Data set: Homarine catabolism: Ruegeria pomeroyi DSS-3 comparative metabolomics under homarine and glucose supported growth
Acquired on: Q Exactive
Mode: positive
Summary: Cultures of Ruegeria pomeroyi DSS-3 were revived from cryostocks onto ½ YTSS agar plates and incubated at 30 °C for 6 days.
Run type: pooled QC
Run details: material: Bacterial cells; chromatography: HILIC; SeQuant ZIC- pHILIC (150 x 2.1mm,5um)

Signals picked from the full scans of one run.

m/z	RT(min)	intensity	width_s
60.067	11.03	4.0e4	10
193.059	11.03	3.7e4	11
146.614	11.03	3.3e4	15
215.088	11.03	2.7e4	7
159.113	11.03	1.9e4	10
131.047	11.05	8.6e4	15
337.109	11.05	7.7e4	9
137.038	11.05	4.2e4	13
170.056	11.05	3.3e4	14
331.093	11.05	3.3e4	6
157.170	11.05	3.1e4	22
213.022	11.05	2.5e4	16
107.071	11.05	2.5e4	38
95.013	11.05	2.4e4	7
226.050	11.05	2.3e4	13
315.127	11.06	7.6e4	9
205.130	11.06	6.3e4	10
250.988	11.06	5.8e4	90
359.091	11.06	4.6e4	10
474.997	11.06	3.2e4	10
315.301	11.06	2.9e4	20
102.075	11.06	2.5e4	16
123.827	11.06	1.9e4	9
84.058	11.06	1.7e4	18
112.040	11.08	5.2e4	11
352.058	11.08	4.2e4	17
293.146	11.08	4.1e4	5
546.957	11.08	4.0e4	9
95.050	11.08	2.7e4	18
156.102	11.08	2.3e4	13
399.891	11.08	2.3e4	9
181.012	11.08	2.2e4	17
133.064	11.08	1.9e4	16
242.223	11.09	4.7e4	44
102.034	11.09	3.3e4	41
247.036	11.09	2.9e4	10
167.107	11.09	1.9e4	9
207.014	11.11	7.3e4	14
72.081	11.11	6.3e4	18
88.051	11.11	3.2e4	72
509.010	11.11	2.9e4	16
396.916	11.13	3.5e4	12
208.027	11.13	2.7e4	13
208.170	11.13	2.7e4	15
198.128	11.13	2.6e4	9
138.969	11.13	2.4e4	11
151.131	11.13	2.3e4	15
96.081	11.13	2.1e4	14
158.081	11.13	2.0e4	11
453.015	11.14	9.5e4	19
397.019	11.14	5.9e4	11
133.061	11.14	5.2e4	24
132.102	11.14	3.3e4	25
426.047	11.14	2.4e4	9
360.150	11.14	2.2e4	8
552.871	11.14	2.0e4	12
96.056	11.14	2.0e4	9
217.107	11.14	2.0e4	11
173.092	11.16	6.4e4	10
109.102	11.16	2.4e4	14
128.107	11.16	2.1e4	13
370.052	11.16	2.0e4	14
192.175	11.16	1.7e4	5
141.047	11.17	4.3e4	24
63.064	11.17	2.9e4	17
84.912	11.17	1.8e4	12
384.359	11.17	1.7e4	6
349.074	11.17	1.6e4	8
92.071	11.19	2.4e4	10
112.087	11.21	1.2e5	4
126.103	11.21	9.0e4	5
117.103	11.21	6.7e4	7
136.087	11.21	5.7e4	7
109.076	11.21	5.2e4	4
137.082	11.21	5.0e4	4
115.087	11.21	4.6e4	7
100.051	11.21	4.5e4	4
85.077	11.21	3.9e4	12
141.074	11.21	3.3e4	9
150.103	11.21	3.3e4	7
127.062	11.21	2.9e4	19
151.097	11.21	2.7e4	9
218.936	11.21	2.6e4	13
206.103	11.21	2.5e4	15
176.092	11.21	2.2e4	9
159.113	11.21	1.9e4	7
360.181	11.21	1.8e4	5
137.984	11.21	1.7e4	5
295.096	11.21	1.5e4	5
60.067	11.22	3.1e4	12
244.093	11.22	2.3e4	9
416.847	11.22	2.0e4	8
95.019	11.22	2.0e4	4
469.939	11.22	1.8e4	10
108.057	11.22	1.5e4	6
244.079	11.24	3.4e4	11
217.082	11.24	3.0e4	17
336.326	11.24	2.2e4	10
144.102	11.24	1.9e4	7
140.057	11.24	1.8e4	7
142.123	11.24	1.8e4	9
144.928	11.24	1.7e4	7
162.076	11.25	5.9e4	12
105.043	11.25	5.4e4	12
201.196	11.25	2.3e4	9
69.045	11.25	2.3e4	7
154.123	11.27	2.0e4	16
686.099	11.28	8.1e4	17
140.037	11.28	4.7e4	60
115.095	11.28	3.1e4	11
478.865	11.28	3.0e4	13
193.095	11.28	2.6e4	13
339.264	11.28	2.3e4	7
199.181	11.28	2.1e4	7
146.081	11.28	1.7e4	8
101.108	11.28	1.7e4	9
111.081	11.28	1.5e4	10
190.071	11.30	9.5e4	14
214.006	11.30	6.8e4	12
536.165	11.30	2.8e4	13
332.562	11.30	2.5e4	14
164.136	11.30	2.3e4	9
155.118	11.30	2.1e4	12
556.842	11.30	1.9e4	8
456.883	11.31	3.1e4	9
228.232	11.31	1.9e4	10
72.045	11.31	1.8e4	6
221.113	11.33	8.0e4	12
227.034	11.33	4.5e4	8
280.092	11.33	3.4e4	9
98.061	11.33	2.5e4	14
244.191	11.33	1.8e4	9
119.072	11.33	1.6e4	10
67.042	11.34	3.2e4	9
355.042	11.36	4.6e4	12
147.984	11.36	2.0e4	14
147.092	11.38	7.6e4	41
255.095	11.38	3.0e4	12
270.002	11.39	4.4e4	12
403.112	11.39	4.3e4	11
367.094	11.39	4.3e4	49
148.526	11.39	3.4e4	6
377.034	11.39	3.2e4	8
386.192	11.39	3.1e4	7
161.129	11.41	4.1e4	23
123.081	11.41	3.6e4	18
89.035	11.41	3.4e4	16
486.131	11.42	3.7e4	13
151.068	11.44	6.6e4	18
130.086	11.44	3.9e4	15
193.028	11.45	7.5e4	22
123.056	11.47	8.7e4	28
199.044	11.47	7.8e4	12
148.155	11.47	7.6e4	5
161.096	11.47	5.3e4	25
290.269	11.47	4.9e4	5
96.045	11.47	4.9e4	8
148.094	11.48	1.2e5	15
131.047	11.48	1.1e5	15
94.066	11.48	9.2e4	34
226.841	11.48	6.0e4	16
268.060	11.48	5.5e4	20
233.051	11.48	5.4e4	23
362.063	11.48	4.0e4	13
333.060	11.50	9.5e4	27
190.050	11.50	9.3e4	14
152.047	11.50	7.1e4	294
82.066	11.50	7.0e4	15
502.095	11.50	6.2e4	22
141.000	11.51	9.0e4	147
123.829	11.51	4.9e4	12
137.116	11.51	3.7e4	13
147.593	11.53	1.1e5	15
81.045	11.53	1.1e5	173
148.530	11.53	1.1e5	12
359.148	11.53	1.0e5	12
383.041	11.53	9.7e4	26
107.061	11.53	7.8e4	15
85.042	11.53	6.8e4	20
317.085	11.53	4.4e4	14
172.060	11.55	8.9e4	17
352.909	11.55	8.8e4	14
161.107	11.55	7.9e4	136
112.112	11.55	5.2e4	780
93.022	11.56	8.1e4	17
296.117	11.56	6.0e4	16
119.069	11.56	5.3e4	288
138.091	11.58	8.1e4	131
270.148	11.58	6.3e4	6
123.784	11.58	3.6e4	20
186.016	11.59	9.8e4	21
75.100	11.59	7.6e4	20
113.108	11.61	3.4e4	23
207.998	11.63	1.2e5	28
60.067	11.63	3.9e4	8
95.086	11.63	3.0e4	14
270.002	11.63	3.0e4	7
248.020	11.64	9.2e4	24
241.080	11.64	6.2e4	8
396.395	11.64	5.1e4	35
